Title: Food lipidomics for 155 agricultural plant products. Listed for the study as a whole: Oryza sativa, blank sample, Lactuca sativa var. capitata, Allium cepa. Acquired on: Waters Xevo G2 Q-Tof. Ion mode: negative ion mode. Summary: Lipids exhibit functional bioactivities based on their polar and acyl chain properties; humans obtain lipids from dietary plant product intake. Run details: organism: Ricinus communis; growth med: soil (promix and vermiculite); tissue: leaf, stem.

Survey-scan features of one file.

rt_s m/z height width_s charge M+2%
113 134.863 2.6e2 2 - -
113 318.721 2.1e2 2 - -
114 305.937 2.0e2 2 - -
114 134.034 2.0e2 2 - -
114 259.814 3.3e2 2 - -
114 919.512 2.7e2 1 - -
114 197.805 8.7e2 2 - -
114 195.811 6.6e2 3 - -
114 297.865 3.3e2 3 - -
115 322.716 8.1e2 3 - -
115 635.079 5.8e2 2 - -
115 199.802 5.7e2 1 - -
115 299.861 2.5e2 3 - -
115 160.842 5.3e2 1 - -
115 121.039 3.6e2 4 - -
115 324.714 2.8e2 3 - -
115 189.859 5.7e2 2 - -
116 540.336 5.7e2 4 - -
116 631.060 2.4e2 4 - -
116 298.997 3.3e2 1 - -
117 220.849 3.3e2 3 - -
117 125.874 7.6e2 1 - -
117 158.976 6.2e2 2 - -
117 144.882 3.9e2 8 - -
117 886.491 2.9e2 4 1 -
117 142.887 2.6e2 2 - -
117 162.837 3.6e2 2 - -
117 297.864 2.4e2 2 - -
118 322.720 4.7e2 3 - -
118 299.002 2.8e2 1 - -
118 263.888 3.4e2 3 - -
118 259.817 2.7e2 2 - -
118 299.868 4.5e2 2 - -
118 483.081 2.8e2 4 - -
118 210.948 4.2e2 4 - -
118 299.198 3.2e2 5 - -
119 885.482 5.7e2 4 - -
119 635.092 3.8e2 4 - -
119 132.867 2.7e2 2 - -
119 187.859 2.0e2 2 - -
